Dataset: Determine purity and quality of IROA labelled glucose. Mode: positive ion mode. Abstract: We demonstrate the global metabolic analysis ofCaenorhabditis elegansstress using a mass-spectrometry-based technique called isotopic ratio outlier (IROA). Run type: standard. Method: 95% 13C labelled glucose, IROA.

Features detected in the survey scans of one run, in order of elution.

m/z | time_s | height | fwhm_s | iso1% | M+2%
226.101 | 231 | 1.8e5 | 20 | - | -
151.065 | 231 | 2.6e5 | 3 | - | -
129.979 | 231 | 1.5e5 | 2 | - | -
133.064 | 232 | 2.9e5 | 4 | - | -
168.013 | 232 | 1.9e5 | 35 | - | -
712.235 | 232 | 1.9e5 | 39 | - | -
249.066 | 232 | 1.7e5 | 6 | - | -
209.154 | 232 | 1.5e5 | 2 | - | -
171.084 | 232 | 1.9e5 | 35 | - | -
129.055 | 232 | 6.8e5 | 325 | - | -
202.988 | 232 | 1.7e5 | 2 | - | -
151.064 | 233 | 3.1e5 | 17 | - | -
140.082 | 233 | 2.0e5 | 9 | - | -
141.983 | 233 | 1.9e5 | 4 | - | -
185.989 | 233 | 1.8e5 | 14 | - | -
188.979 | 233 | 1.8e5 | 8 | - | -
124.039 | 233 | 1.7e5 | 23 | - | -
129.979 | 233 | 1.5e5 | 3 | - | -
158.977 | 233 | 1.6e5 | 8 | - | -
89.045 | 234 | 2.6e5 | 3 | - | -
133.064 | 234 | 2.6e5 | 2 | - | -
153.959 | 234 | 1.6e5 | 11 | - | -
84.045 | 234 | 1.5e5 | 3 | - | -
163.097 | 234 | 1.9e5 | 19 | - | -
133.043 | 234 | 1.6e5 | 2 | - | -
148.060 | 234 | 1.6e5 | 2 | - | -
281.028 | 234 | 1.5e5 | 10 | - | -
201.008 | 235 | 1.8e5 | 15 | - | -
177.055 | 235 | 1.7e5 | 5 | - | -
249.185 | 235 | 1.7e5 | 38 | - | -
130.050 | 235 | 1.7e5 | 33 | - | -
205.045 | 235 | 1.7e5 | 7 | - | -
130.040 | 235 | 1.5e5 | 5 | - | -
128.971 | 236 | 2.0e5 | 15 | - | -
128.082 | 236 | 1.6e5 | 5 | - | -
197.075 | 236 | 1.6e5 | 9 | - | -
133.064 | 236 | 2.8e5 | 3 | - | -
99.014 | 237 | 4.3e5 | 7 | - | -
167.090 | 237 | 4.0e5 | 4 | - | -
151.065 | 237 | 2.1e5 | 2 | - | -
133.075 | 237 | 1.5e5 | 2 | - | -
83.038 | 237 | 1.8e5 | 18 | - | -
123.035 | 237 | 3.2e5 | 57 | - | -
88.024 | 238 | 1.3e6 | 5 | - | -
137.987 | 238 | 4.7e5 | 233 | - | -
133.064 | 238 | 2.9e5 | 19 | - | -
84.045 | 238 | 1.6e5 | 4 | - | -
201.998 | 238 | 1.5e5 | 3 | - | -
175.131 | 238 | 1.8e5 | 6 | - | -
163.054 | 238 | 1.6e5 | 3 | - | -
146.062 | 239 | 1.9e5 | 7 | - | -
201.928 | 239 | 1.5e5 | 7 | - | -
177.124 | 240 | 5.6e5 | 4 | - | -
176.121 | 240 | 2.3e5 | 4 | - | -
209.153 | 240 | 1.8e5 | 7 | - | -
151.089 | 240 | 2.0e5 | 3 | - | -
156.102 | 241 | 1.7e5 | 36 | - | -
188.979 | 241 | 1.5e5 | 4 | - | -
151.075 | 241 | 3.5e5 | 40 | - | -
84.045 | 241 | 1.6e5 | 4 | - | -
199.206 | 241 | 1.6e5 | 23 | - | -
88.024 | 242 | 1.1e6 | 1 | - | -
151.064 | 242 | 2.4e5 | 11 | - | -
95.044 | 242 | 1.5e5 | 3 | - | -
173.543 | 243 | 1.7e5 | 6 | - | -
99.014 | 244 | 5.3e5 | 2 | - | -
151.089 | 244 | 1.7e5 | 4 | - | -
144.025 | 244 | 1.8e5 | 11 | - | -
88.024 | 245 | 9.3e5 | 6 | - | -
199.029 | 245 | 1.5e5 | 4 | - | -
177.055 | 245 | 1.5e5 | 3 | - | -
136.039 | 245 | 2.2e5 | 19 | - | -
156.552 | 245 | 2.1e5 | 8 | - | -
165.055 | 245 | 1.8e5 | 8 | - | -
181.080 | 245 | 1.7e5 | 21 | - | -
227.102 | 246 | 2.5e5 | 5 | - | -
207.985 | 246 | 1.9e5 | 21 | - | -
146.062 | 246 | 1.7e5 | 4 | - | -
164.115 | 247 | 1.5e5 | 3 | - | -
99.014 | 247 | 5.8e5 | 4 | - | -
111.522 | 247 | 1.5e5 | 2 | - | -
436.342 | 248 | 8.1e5 | 381 | - | -
146.981 | 248 | 1.5e5 | 11 | - | -
131.534 | 248 | 1.5e5 | 4 | - | -
154.551 | 248 | 1.8e5 | 3 | - | -
151.050 | 248 | 1.7e5 | 6 | - | -
102.536 | 248 | 5.6e5 | 23 | - | -
202.988 | 248 | 1.6e5 | 11 | - | -
175.131 | 249 | 1.6e5 | 11 | - | -
141.983 | 249 | 1.5e5 | 8 | - | -
262.165 | 249 | 1.6e5 | 15 | - | -
82.538 | 249 | 1.4e6 | 244 | - | -
83.038 | 249 | 1.8e5 | 3 | - | -
129.979 | 249 | 1.7e5 | 37 | - | -
249.066 | 249 | 1.7e5 | 20 | - | -
91.028 | 250 | 8.9e5 | 125 | - | -
146.063 | 250 | 2.0e5 | 5 | - | -
160.972 | 250 | 1.9e5 | 5 | - | -
108.518 | 250 | 1.6e5 | 4 | - | -
290.044 | 250 | 1.5e5 | 7 | - | -
638.216 | 250 | 1.9e5 | 13 | - | -
190.144 | 252 | 6.6e5 | 4 | - | -
151.089 | 252 | 2.3e5 | 5 | - | -
227.087 | 252 | 1.5e5 | 4 | - | -
153.002 | 252 | 1.5e5 | 2 | - | -
110.522 | 253 | 5.0e5 | 14 | - | -
126.990 | 253 | 1.7e5 | 17 | - | -
90.092 | 253 | 1.6e5 | 29 | - | -
236.222 | 253 | 1.5e5 | 3 | - | -
87.005 | 254 | 3.6e5 | 36 | - | -
176.013 | 254 | 3.2e5 | 262 | - | -
196.154 | 254 | 1.8e5 | 26 | - | -
152.528 | 254 | 1.7e5 | 14 | - | -
105.070 | 254 | 1.6e5 | 16 | - | -
99.014 | 255 | 5.9e5 | 9 | - | -
108.081 | 255 | 1.8e5 | 5 | - | -
160.973 | 255 | 1.7e5 | 11 | - | -
99.513 | 255 | 1.6e6 | 137 | - | -
100.510 | 255 | 6.5e5 | 101 | - | -
195.121 | 255 | 2.1e5 | 15 | - | -
181.080 | 256 | 1.6e5 | 12 | - | -
154.551 | 256 | 1.5e5 | 2 | - | -
194.118 | 256 | 1.5e6 | 32 | - | -
124.039 | 256 | 1.8e5 | 8 | - | -
81.521 | 257 | 2.3e6 | 169 | - | -
198.000 | 257 | 4.1e5 | 245 | - | -
100.040 | 257 | 2.5e5 | 7 | - | -
151.064 | 257 | 2.4e5 | 8 | - | -
163.035 | 257 | 1.7e5 | 17 | - | -
110.522 | 257 | 5.6e5 | 5 | - | -
83.537 | 257 | 2.3e5 | 40 | - | -
141.979 | 257 | 2.2e5 | 5 | - | -
83.038 | 257 | 2.0e5 | 15 | - | -
152.115 | 257 | 1.6e5 | 8 | - | -
137.091 | 257 | 2.6e5 | 5 | - | -
114.128 | 257 | 2.1e5 | 7 | - | -
146.063 | 257 | 1.9e5 | 6 | - | -
169.159 | 257 | 1.6e5 | 17 | - | -
100.066 | 258 | 1.6e5 | 5 | - | -
98.097 | 258 | 1.1e6 | 6 | - | -
102.055 | 258 | 1.6e5 | 4 | - | -
284.153 | 258 | 1.5e5 | 8 | - | -
151.065 | 258 | 1.7e5 | 3 | - | -
229.216 | 258 | 1.6e5 | 5 | - | -
111.521 | 259 | 1.6e5 | 7 | - | -
291.116 | 259 | 2.3e5 | 3 | - | -
100.013 | 259 | 1.7e5 | 9 | - | -
130.060 | 260 | 1.9e5 | 27 | - | -
95.044 | 260 | 1.7e5 | 2 | - | -
100.079 | 260 | 2.0e5 | 8 | - | -
100.086 | 260 | 2.0e5 | 1 | - | -
151.051 | 260 | 1.6e5 | 3 | - | -
77.999 | 261 | 3.7e5 | 112 | - | -
318.894 | 261 | 2.0e5 | 91 | - | -
82.023 | 261 | 2.0e5 | 29 | - | -
110.522 | 261 | 7.1e5 | 3 | - | -
99.014 | 262 | 5.7e5 | 3 | - | -
141.978 | 262 | 2.4e5 | 13 | - | -
159.095 | 262 | 1.7e5 | 3 | - | -
249.185 | 262 | 1.6e5 | 30 | - | -
437.346 | 262 | 2.8e5 | 205 | - | -
114.967 | 262 | 2.2e5 | 146 | - | -
145.086 | 262 | 1.6e5 | 6 | - | -
138.995 | 262 | 1.5e5 | 1 | - | -
209.154 | 262 | 1.6e5 | 5 | - | -
168.013 | 263 | 1.7e5 | 20 | - | -
216.100 | 263 | 1.9e5 | 15 | - | -
207.985 | 263 | 1.7e5 | 21 | - | -
199.206 | 263 | 1.6e5 | 21 | - | -
151.064 | 264 | 2.7e5 | 11 | - | -
133.054 | 264 | 1.7e5 | 13 | - | -
146.062 | 264 | 1.6e5 | 5 | - | -
88.024 | 264 | 6.6e5 | 2 | - | -
171.084 | 264 | 1.5e5 | 3 | - | -
163.097 | 264 | 1.5e5 | 5 | - | -
151.064 | 264 | 2.0e5 | 3 | - | -
183.081 | 264 | 1.9e5 | 36 | - | -
224.012 | 264 | 1.9e5 | 10 | - | -
81.521 | 265 | 2.2e6 | 9 | - | -
133.064 | 265 | 2.7e5 | 64 | - | -
373.098 | 265 | 1.8e5 | 12 | - | -
155.975 | 265 | 1.5e5 | 2 | - | -
138.091 | 265 | 1.5e5 | 1 | - | -
131.108 | 265 | 1.5e5 | 2 | - | -
110.522 | 266 | 7.4e5 | 5 | - | -
210.170 | 266 | 3.6e5 | 3 | - | -
151.050 | 266 | 2.1e5 | 14 | - | -
638.216 | 266 | 1.6e5 | 13 | - | -
148.060 | 266 | 1.6e5 | 2 | - | -
205.563 | 266 | 2.2e5 | 14 | - | -
88.024 | 267 | 7.8e5 | 3 | - | -
99.014 | 268 | 7.1e5 | 4 | - | -
114.964 | 268 | 2.4e5 | 130 | - | -
153.959 | 268 | 1.6e5 | 2 | - | -
92.034 | 268 | 1.6e5 | 12 | - | -
141.983 | 268 | 1.6e5 | 11 | - | -
158.986 | 268 | 1.5e5 | 4 | - | -
195.123 | 268 | 1.8e6 | 3 | 10 | -
217.105 | 268 | 1.4e6 | 3 | - | -
151.064 | 268 | 1.9e5 | 5 | - | -
163.035 | 268 | 1.7e5 | 12 | - | -
133.086 | 268 | 1.5e5 | 13 | - | -
151.089 | 269 | 2.0e5 | 7 | - | -
146.063 | 269 | 1.7e5 | 8 | - | -
135.063 | 269 | 1.5e5 | 5 | - | -
110.522 | 269 | 7.2e5 | 4 | - | -
281.028 | 269 | 1.5e5 | 29 | - | -
142.009 | 270 | 1.5e5 | 10 | - | -
152.528 | 270 | 1.6e5 | 15 | - | -
81.521 | 271 | 2.2e6 | 7 | - | -
132.075 | 271 | 3.2e5 | 3 | - | -
89.507 | 271 | 1.5e6 | 42 | - | -
101.072 | 271 | 1.5e5 | 7 | - | -
141.979 | 272 | 2.5e5 | 15 | - | -
151.064 | 272 | 2.2e5 | 6 | - | -
236.222 | 272 | 1.6e5 | 27 | - | -
102.536 | 272 | 8.7e5 | 27 | - | -
99.014 | 272 | 6.5e5 | 3 | - | -
100.040 | 272 | 1.9e5 | 4 | - | -
224.012 | 272 | 1.6e5 | 18 | - | -
146.062 | 272 | 1.5e5 | 3 | - | -
100.066 | 273 | 2.3e5 | 30 | - | -
111.541 | 273 | 1.6e5 | 7 | - | -
168.017 | 273 | 1.5e5 | 7 | - | -
151.064 | 273 | 2.3e5 | 4 | - | -
124.039 | 273 | 1.9e5 | 27 | - | -
94.546 | 274 | 1.5e5 | 5 | - | -
83.536 | 274 | 2.4e5 | 33 | - | -
163.054 | 274 | 1.7e5 | 2 | - | -
290.045 | 274 | 1.6e5 | 57 | - | -
152.115 | 274 | 1.5e5 | 4 | - | -
110.009 | 274 | 1.5e5 | 3 | - | -
99.014 | 275 | 6.9e5 | 9 | - | -
83.038 | 275 | 1.6e5 | 4 | - | -
138.995 | 275 | 1.5e5 | 6 | - | -
123.049 | 275 | 1.7e5 | 9 | - | -
153.993 | 275 | 1.5e5 | 10 | - | -
88.024 | 275 | 6.5e5 | 2 | - | -
151.089 | 275 | 1.7e5 | 5 | - | -
146.061 | 276 | 1.6e5 | 7 | - | -
79.520 | 276 | 1.5e5 | 2 | - | -
148.060 | 276 | 1.7e5 | 2 | - | -
129.979 | 276 | 1.6e5 | 6 | - | -
219.107 | 277 | 3.4e5 | 11 | - | -
110.522 | 278 | 8.7e5 | 9 | - | -
151.075 | 278 | 3.3e5 | 11 | - | -
152.107 | 278 | 3.2e5 | 3 | - | -
146.137 | 278 | 2.1e5 | 55 | - | -
205.563 | 278 | 2.0e5 | 22 | - | -
169.159 | 278 | 1.7e5 | 35 | - | -
194.084 | 278 | 1.6e5 | 12 | - | -
122.058 | 279 | 1.4e6 | 56 | - | -
90.092 | 279 | 1.6e5 | 3 | - | -
201.008 | 279 | 1.5e5 | 11 | - | -
141.983 | 279 | 1.6e5 | 19 | - | -
182.962 | 279 | 1.5e5 | 16 | - | -
88.024 | 279 | 5.3e5 | 3 | - | -
151.064 | 279 | 2.5e5 | 11 | - | -
97.515 | 280 | 6.9e5 | 177 | - | -
156.102 | 280 | 1.6e5 | 39 | - | -
142.123 | 280 | 1.5e5 | 8 | - | -
81.521 | 280 | 2.3e6 | 7 | - | -
178.123 | 280 | 3.7e5 | 29 | - | -
100.040 | 280 | 2.0e5 | 5 | - | -
143.072 | 281 | 3.0e5 | 5 | - | -
111.541 | 281 | 1.7e5 | 2 | - | -
152.115 | 281 | 1.6e5 | 11 | - | -
89.507 | 281 | 1.7e6 | 6 | - | -
132.531 | 282 | 2.1e5 | 15 | - | -
151.089 | 282 | 1.8e5 | 5 | - | -
143.073 | 282 | 5.7e5 | 2 | - | -
144.076 | 282 | 1.0e6 | 4 | - | -
99.014 | 282 | 5.5e5 | 2 | - | -
90.009 | 282 | 1.6e5 | 6 | - | -
140.115 | 283 | 1.6e5 | 24 | - | -
88.024 | 283 | 4.9e5 | 1 | - | -
152.528 | 283 | 1.8e5 | 5 | - | -
175.131 | 283 | 1.8e5 | 56 | - | -
81.521 | 284 | 2.1e6 | 3 | - | -
209.154 | 284 | 1.6e5 | 5 | - | -
199.206 | 284 | 1.5e5 | 21 | - | -
146.063 | 284 | 2.0e5 | 8 | - | -
126.990 | 285 | 1.7e5 | 120 | - | -
89.507 | 285 | 1.5e6 | 1 | - | -
99.014 | 285 | 6.5e5 | 4 | - | -
134.063 | 285 | 2.1e5 | 3 | - | -
144.025 | 285 | 1.9e5 | 103 | - | -
81.521 | 286 | 2.2e6 | 3 | - | -
141.979 | 286 | 2.1e5 | 10 | - | -
146.062 | 286 | 1.7e5 | 3 | - | -
100.040 | 286 | 2.1e5 | 4 | - | -
145.086 | 286 | 1.5e5 | 6 | - | -
102.055 | 287 | 1.5e5 | 6 | - | -
89.507 | 287 | 1.5e6 | 2 | - | -
151.075 | 287 | 2.9e5 | 12 | - | -
88.024 | 287 | 5.3e5 | 6 | - | -
128.144 | 287 | 2.8e5 | 22 | - | -
105.070 | 287 | 1.5e5 | 12 | - | -
100.087 | 288 | 2.3e5 | 7 | - | -
151.050 | 288 | 1.9e5 | 8 | - | -
208.133 | 288 | 1.7e5 | 16 | - | -
131.055 | 288 | 1.6e5 | 3 | - | -
255.164 | 288 | 1.8e5 | 2 | - | -
194.084 | 288 | 1.6e5 | 4 | - | -
155.090 | 288 | 1.0e6 | 3 | - | -
210.170 | 288 | 4.1e5 | 3 | - | -
151.064 | 289 | 2.4e5 | 16 | - | -
161.003 | 289 | 4.2e5 | 178 | - | -
163.036 | 289 | 1.8e5 | 11 | - | -
207.985 | 289 | 1.5e5 | 20 | - | -
183.986 | 290 | 1.7e5 | 7 | - | -
146.062 | 290 | 2.4e5 | 1 | - | -
100.040 | 290 | 2.2e5 | 3 | - | -
122.097 | 290 | 2.1e5 | 5 | - | -
141.979 | 291 | 2.2e5 | 11 | - | -
146.062 | 291 | 2.7e5 | 1 | - | -
136.105 | 291 | 2.1e5 | 11 | - | -
82.066 | 291 | 2.0e5 | 286 | - | -
81.521 | 291 | 2.2e6 | 5 | - | -
157.084 | 291 | 1.6e6 | 4 | - | -
162.002 | 291 | 3.8e5 | 175 | - | -
151.064 | 291 | 2.4e5 | 8 | - | -
148.060 | 292 | 1.6e5 | 2 | - | -
151.089 | 292 | 1.6e5 | 3 | - | -
88.024 | 292 | 4.8e5 | 3 | - | -
151.065 | 292 | 2.0e5 | 3 | - | -
136.112 | 292 | 1.6e5 | 3 | - | -
164.002 | 293 | 2.2e5 | 123 | - | -
91.025 | 293 | 2.0e5 | 7 | - | -
194.084 | 293 | 1.6e5 | 15 | - | -
81.521 | 293 | 2.3e6 | 4 | - | -
202.115 | 293 | 2.1e5 | 323 | - | -
146.063 | 294 | 2.0e5 | 6 | - | -
142.009 | 294 | 1.5e5 | 7 | - | -
89.507 | 295 | 1.7e6 | 8 | - | -
151.051 | 295 | 1.7e5 | 2 | - | -
99.014 | 296 | 6.3e5 | 12 | - | -
290.899 | 296 | 1.7e5 | 42 | - | -
151.089 | 296 | 1.7e5 | 6 | - | -
151.064 | 296 | 2.4e5 | 6 | - | -
183.081 | 296 | 1.7e5 | 36 | - | -
163.036 | 296 | 1.6e5 | 7 | - | -
163.097 | 296 | 1.6e5 | 51 | - | -
85.047 | 296 | 1.6e5 | 4 | - | -
81.521 | 297 | 2.2e6 | 2 | - | -
158.986 | 297 | 2.0e5 | 271 | - | -
302.196 | 298 | 1.9e5 | 2 | - | -
100.040 | 298 | 1.8e5 | 4 | - | -
179.140 | 298 | 3.5e5 | 3 | - | -
145.086 | 298 | 1.5e5 | 9 | - | -
136.038 | 299 | 2.0e5 | 26 | - | -
129.979 | 299 | 1.7e5 | 28 | - | -
263.196 | 300 | 1.8e5 | 2 | - | -
90.009 | 300 | 1.6e5 | 3 | - | -
112.520 | 300 | 1.6e5 | 2 | - | -
262.165 | 300 | 1.5e5 | 22 | - | -
81.521 | 300 | 2.4e6 | 3 | - | -
281.029 | 300 | 1.6e5 | 4 | - | -
146.061 | 301 | 1.7e5 | 5 | - | -
151.064 | 301 | 2.5e5 | 6 | - | -
141.978 | 301 | 2.3e5 | 5 | - | -
246.170 | 301 | 1.7e5 | 41 | - | -
124.039 | 301 | 1.5e5 | 35 | - | -
89.507 | 302 | 1.6e6 | 7 | - | -
135.063 | 302 | 1.6e5 | 8 | - | -
90.018 | 302 | 1.6e5 | 1 | - | -
146.062 | 303 | 1.8e5 | 7 | - | -
151.051 | 303 | 1.7e5 | 7 | - | -
152.528 | 303 | 1.7e5 | 33 | - | -
100.087 | 303 | 1.5e5 | 6 | - | -
151.064 | 304 | 2.2e5 | 6 | - | -
83.536 | 304 | 1.6e5 | 10 | - | -
147.080 | 304 | 1.9e5 | 115 | - | -
91.025 | 305 | 1.5e5 | 6 | - | -
81.521 | 306 | 2.2e6 | 3 | - | -
159.965 | 306 | 1.6e5 | 25 | - | -
151.089 | 307 | 1.7e5 | 13 | - | -
96.081 | 307 | 1.5e5 | 29 | - | -
151.064 | 307 | 2.5e5 | 10 | - | -
284.207 | 307 | 1.2e6 | 4 | 13 | -
261.131 | 307 | 3.8e5 | 4 | - | -
239.149 | 307 | 3.0e5 | 4 | - | -
100.040 | 307 | 2.0e5 | 12 | - | -
138.995 | 307 | 1.5e5 | 21 | - | -
99.014 | 307 | 5.9e5 | 4 | - | -
159.149 | 307 | 4.0e5 | 5 | - | -
136.073 | 307 | 2.5e5 | 5 | - | -
197.059 | 307 | 2.0e5 | 14 | - | -
413.266 | 307 | 1.7e5 | 13 | - | -
81.521 | 308 | 2.3e6 | 2 | - | -
89.507 | 308 | 1.8e6 | 7 | - | -
712.235 | 308 | 1.6e5 | 12 | - | -
99.014 | 308 | 6.1e5 | 4 | - | -
137.090 | 308 | 1.6e5 | 5 | - | -
146.062 | 309 | 1.7e5 | 4 | - | -
185.092 | 310 | 1.9e5 | 3 | - | -
121.972 | 310 | 1.6e5 | 12 | - | -
177.055 | 310 | 1.5e5 | 14 | - | -
151.075 | 310 | 3.6e5 | 88 | - | -
192.138 | 311 | 2.2e5 | 33 | - | -
